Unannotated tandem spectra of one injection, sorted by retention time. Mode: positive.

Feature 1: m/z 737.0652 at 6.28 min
**s, above 40% of base peak** 737.0652
**m, 10-40%** 707.5291
**w, below 10%** 294.2785 516.5102 517.5215 534.5245 535.5322 540.5289 696.4597 708.0356

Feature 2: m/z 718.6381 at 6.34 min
**s, above 40% of base peak** 184.0727
**m, 10-40%** 185.0756
**w, below 10%** 86.0973 124.9995 700.5821 716.2817

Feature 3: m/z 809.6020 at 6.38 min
**s, above 40% of base peak** 722.4765 809.5973
**w, below 10%** 59.0635 451.2170 452.2242 579.5294 665.5343 721.4677 724.6056 795.5100

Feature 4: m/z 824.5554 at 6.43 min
**s, above 40% of base peak** 739.5705 824.5442
**m, 10-40%** 680.4975
**w, below 10%** 554.2160 556.5052 580.5358 737.4445

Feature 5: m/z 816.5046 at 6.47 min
**s, above 40% of base peak** 816.5076
**m, 10-40%** 546.2513
**w, below 10%** 219.9675 237.9833 445.2019 458.2343 463.2135 514.2287 715.4622 784.4815

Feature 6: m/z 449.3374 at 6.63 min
**s, above 40% of base peak** 59.0629
**w, below 10%** 337.2359

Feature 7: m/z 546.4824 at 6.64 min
**s, above 40% of base peak** 546.4876
**m, 10-40%** 528.4716 529.3766
**w, below 10%** 133.0903 163.0737 291.2341 463.2112

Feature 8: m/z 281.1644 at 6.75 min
**s, above 40% of base peak** 149.0222 150.0260 151.0276
**m, 10-40%** 207.0896
**w, below 10%** 65.0423 121.0282 122.0299 205.0876 206.0883 281.1662

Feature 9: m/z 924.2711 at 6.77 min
**s, above 40% of base peak** 924.2697
**m, 10-40%** 355.0688 371.1005 429.0891 445.1187 889.2308
**w, below 10%** 281.0508 341.0172 503.1062 519.1360

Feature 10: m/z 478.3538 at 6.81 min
**s, above 40% of base peak** 88.1128
**m, 10-40%** 88.0762 478.3507

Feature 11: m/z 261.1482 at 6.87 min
**s, above 40% of base peak** 98.9756 140.0011
**m, 10-40%** 99.9792 141.0027 158.9981 159.0337 160.0384 178.0459 201.0621 201.0961

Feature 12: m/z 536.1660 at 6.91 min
**s, above 40% of base peak** 281.0497 536.1638
**m, 10-40%** 147.0651 299.0606 326.9653 415.0345 503.1053 519.1359
**w, below 10%** 221.0837 341.0163

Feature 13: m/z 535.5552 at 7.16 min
**s, above 40% of base peak** 264.2689 265.2723
**m, 10-40%** 253.2718 282.2793 283.2829 517.5175
**w, below 10%** 252.2683 270.2794 271.2829 505.5175

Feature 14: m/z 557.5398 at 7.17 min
**s, above 40% of base peak** 557.5412
**m, 10-40%** 264.2702 265.2735
**w, below 10%** 252.2700 253.2752 282.2857 283.2834 509.5235 539.5321 555.7667

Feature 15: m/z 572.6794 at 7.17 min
**s, above 40% of base peak** 355.2909 383.3251 509.5162 554.4898 557.5299
**m, 10-40%** 557.5531

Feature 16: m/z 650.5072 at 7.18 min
**s, above 40% of base peak** 650.5016
**m, 10-40%** 334.2404 352.2511
**w, below 10%** 370.2579 394.2635 542.4601 572.4673 590.4788 602.4783 632.4910

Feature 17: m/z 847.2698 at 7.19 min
**s, above 40% of base peak** 847.2737
**m, 10-40%** 571.5082 572.0099
**w, below 10%** 264.2645 334.2455 535.5246 562.5028 787.4471 844.5300 845.0120

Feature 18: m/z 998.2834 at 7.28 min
**s, above 40% of base peak** 998.2891
**m, 10-40%** 355.0693 371.1010 429.0884 445.1201 963.2527
**w, below 10%** 281.0508 341.0175 503.1074 519.1371

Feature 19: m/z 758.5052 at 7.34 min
**s, above 40% of base peak** 758.5056
**m, 10-40%** 579.5343 715.4589
**w, below 10%** 179.9813 327.2890 432.2191 445.2020 463.2137 488.2435 506.2571

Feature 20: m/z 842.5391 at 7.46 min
**s, above 40% of base peak** 784.5809 842.5405
**m, 10-40%** 725.5071
**w, below 10%** 146.9814 579.5342 601.5161 792.5552

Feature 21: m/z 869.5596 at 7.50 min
**s, above 40% of base peak** 784.5810 869.5595
**m, 10-40%** 725.5082
**w, below 10%** 146.9803 579.5325 601.5148 782.0455

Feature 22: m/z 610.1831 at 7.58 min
**s, above 40% of base peak** 355.0699 610.1834
**m, 10-40%** 266.9995
**w, below 10%** 221.0839 239.0955 281.0514 371.1008 400.9825 415.0367 577.1199

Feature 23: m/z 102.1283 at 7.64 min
**s, above 40% of base peak** 60.0470 102.1293
**m, 10-40%** 60.0835
**w, below 10%** 57.0730 58.0666 72.0839 74.0984

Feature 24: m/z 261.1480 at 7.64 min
**s, above 40% of base peak** 98.9747
**m, 10-40%** 99.9769 140.0000 141.0030 159.0333 159.9964 201.0212
**w, below 10%** 160.0339 177.0431

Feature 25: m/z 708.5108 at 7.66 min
**s, above 40% of base peak** 663.4530 708.5098
**m, 10-40%** 495.2651 551.3276 607.3896
**w, below 10%** 309.2761 439.2033

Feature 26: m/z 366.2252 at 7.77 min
**s, above 40% of base peak** 88.1128
**m, 10-40%** 88.0761
**w, below 10%** 203.0528 279.0947 366.2280

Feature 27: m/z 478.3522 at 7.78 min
**s, above 40% of base peak** 88.1124
**m, 10-40%** 88.0761
**w, below 10%** 149.0247 391.2742 478.3532

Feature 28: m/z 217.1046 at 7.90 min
**s, above 40% of base peak** 217.1046
**m, 10-40%** 98.9749 157.0161
**w, below 10%** 111.0433 115.9566 132.9897 155.0697 156.9375 156.9773 173.0794

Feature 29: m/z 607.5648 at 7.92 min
**s, above 40% of base peak** 607.5649
**w, below 10%** 95.0847 253.2537 281.2801 439.2015 495.2665 547.8003 551.3266 605.3690 605.6182

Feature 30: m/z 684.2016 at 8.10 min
**s, above 40% of base peak** 684.2043
**m, 10-40%** 341.0186 355.0709 429.0895
**w, below 10%** 207.0322 221.0838 266.9992 281.0513 359.0291 400.9862

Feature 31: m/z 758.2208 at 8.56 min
**s, above 40% of base peak** 758.2214
**m, 10-40%** 281.0505 429.0882 503.1068
**w, below 10%** 221.0836 299.0612 341.0173 355.0693 359.0281 415.0358

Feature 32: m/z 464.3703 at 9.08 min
**s, above 40% of base peak** 74.0977 447.1150 464.3695
**m, 10-40%** 171.1376 404.9279 429.0939 435.3405
**w, below 10%** 88.1126 343.0139 343.0335

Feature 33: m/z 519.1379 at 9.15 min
**s, above 40% of base peak** 281.0495 519.1364
**m, 10-40%** 147.0646 299.0599 326.9639 341.0154 415.0355 503.1062
**w, below 10%** 149.0432 221.0833

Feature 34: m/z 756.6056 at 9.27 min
**s, above 40% of base peak** 696.5847 756.6057
**m, 10-40%** 337.2409
**w, below 10%** 355.2514 373.2602 397.2907 415.3036 416.3083 636.5333 714.5938

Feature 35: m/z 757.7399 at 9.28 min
**s, above 40% of base peak** 697.5871 757.7419
**m, 10-40%** 100.1127 337.2409 338.2436 355.2517 356.2565
**w, below 10%** 397.2923 398.2929 696.5842

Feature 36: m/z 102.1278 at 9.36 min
**s, above 40% of base peak** 60.0473 60.0838 102.1292
**m, 10-40%** 58.0676
**w, below 10%** 53.0053 57.0720 59.8981 61.0669 72.0828 74.0985

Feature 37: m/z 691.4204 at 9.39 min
**s, above 40% of base peak** 413.2653
**m, 10-40%** 301.1404 691.4148
**w, below 10%** 211.0977 360.3609 631.1608 631.2795 631.8506 640.6238 656.6415

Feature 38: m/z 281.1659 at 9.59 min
**s, above 40% of base peak** 149.0229 150.0261 151.0276
**m, 10-40%** 207.0913 281.1649
**w, below 10%** 121.0278 122.0320 123.0340 205.0842 206.0896

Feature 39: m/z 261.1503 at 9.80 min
**s, above 40% of base peak** 98.9758
**m, 10-40%** 99.9788 140.0011 141.0027 158.9962 159.0329 160.0345 200.9257 233.1215 242.9723

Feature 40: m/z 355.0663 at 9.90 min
**s, above 40% of base peak** 234.9024 294.9219 355.0692
**m, 10-40%** 250.9653 266.9978 294.8572 294.9629 295.1940 296.8878 312.9379

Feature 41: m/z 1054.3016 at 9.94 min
**s, above 40% of base peak** 1054.2958
**m, 10-40%** 355.0692
**w, below 10%** 221.0826 281.0506 341.0192 415.0387 429.0881 503.1058 577.1267 1037.2673

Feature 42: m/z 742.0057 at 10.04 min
**s, above 40% of base peak** 742.0078
**m, 10-40%** 577.8499 659.9285
**w, below 10%** 524.4794 576.8477 579.5299 707.5079 725.5349

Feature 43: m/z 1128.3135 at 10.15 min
**s, above 40% of base peak** 1128.3157
**m, 10-40%** 355.0688 429.0874
**w, below 10%** 221.0836 281.0500 295.1026 341.0172 503.1059 577.1257 1111.2898

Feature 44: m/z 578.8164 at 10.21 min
**s, above 40% of base peak** 301.1402 578.8140
**w, below 10%** 253.2531 300.1868 518.8482 560.4614 561.5706

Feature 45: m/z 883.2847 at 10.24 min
**s, above 40% of base peak** 883.2726
**m, 10-40%** 578.8152 579.8224 580.8295 611.8772
**w, below 10%** 581.8310 610.8729 612.8834 823.4171 851.7123

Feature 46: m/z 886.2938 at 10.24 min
**s, above 40% of base peak** 581.8365 886.3002
**m, 10-40%** 613.8918
**w, below 10%** 580.8348 582.8428 598.7916 612.8887 743.4572 826.4877 883.4228

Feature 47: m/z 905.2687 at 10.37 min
**s, above 40% of base peak** 905.2704
**w, below 10%** 599.8719 600.8708 611.8751 612.8893 613.8858 616.8375 616.8881 617.8330 845.4380

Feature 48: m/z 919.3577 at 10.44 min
**s, above 40% of base peak** 613.8896 614.8931 919.3478
**m, 10-40%** 615.8975
**w, below 10%** 611.8876 612.8849 916.3820

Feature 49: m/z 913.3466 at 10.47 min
**s, above 40% of base peak** 608.8605 609.8671 610.8738 611.8798
**m, 10-40%** 612.8856 613.8919
**w, below 10%** 607.8535 614.8943

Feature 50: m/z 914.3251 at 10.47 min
**s, above 40% of base peak** 914.3289
**m, 10-40%** 609.8663 610.8732 611.8793 612.8855
**w, below 10%** 608.8594 613.8904 614.8940 911.3893

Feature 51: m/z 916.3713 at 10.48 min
**s, above 40% of base peak** 611.8798 612.8863
**m, 10-40%** 610.8721 613.8918
**w, below 10%** 614.8953 913.3861

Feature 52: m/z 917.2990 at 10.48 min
**s, above 40% of base peak** 612.8859 613.8927
**w, below 10%** 611.8796 614.8947 914.3900

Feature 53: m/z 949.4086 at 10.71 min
**s, above 40% of base peak** 949.4037
**m, 10-40%** 612.8846 613.8928 644.9409 645.9472
**w, below 10%** 611.8818 614.8919 643.9380 646.9467 843.7401

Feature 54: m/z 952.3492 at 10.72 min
**s, above 40% of base peak** 952.3477
**w, below 10%** 614.8985 615.8961 645.9515 646.9498 647.9517 845.5451 863.5530 875.5880 905.6372

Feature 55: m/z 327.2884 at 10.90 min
**s, above 40% of base peak** 327.2884
**m, 10-40%** 174.9909
**w, below 10%** 57.0723 95.0889 98.9856 152.0605 215.0266 233.0399 253.2515 271.2641

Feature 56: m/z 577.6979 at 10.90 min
**s, above 40% of base peak** 97.1033

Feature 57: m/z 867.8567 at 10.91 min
**s, above 40% of base peak** 579.5335 580.5371
**w, below 10%** 253.2518 254.2552 578.6720 865.0184

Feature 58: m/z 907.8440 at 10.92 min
**s, above 40% of base peak** 873.7773 907.8445
**w, below 10%** 59.0618 579.5311 580.5389 581.5391 601.5156 602.5195 603.5222 636.4973

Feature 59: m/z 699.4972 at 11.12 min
**s, above 40% of base peak** 699.4922
**m, 10-40%** 579.5355 601.5159
**w, below 10%** 105.0017 120.9653 253.2589 369.3506 429.2335 429.3039 447.2497

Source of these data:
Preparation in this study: Serum lipid extraction.
Study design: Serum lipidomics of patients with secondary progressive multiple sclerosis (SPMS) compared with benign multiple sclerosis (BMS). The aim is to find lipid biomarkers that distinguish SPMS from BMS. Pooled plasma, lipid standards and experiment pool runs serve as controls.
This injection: material: lipid standards; run type: standard; method: LC-QTOF positive mode
Study: Metabolomics Workbench ST000688 - GNPS - Biomarkers for different types of Multiple Scelerosis (MS) (BMS vs SPMS lipidomics)
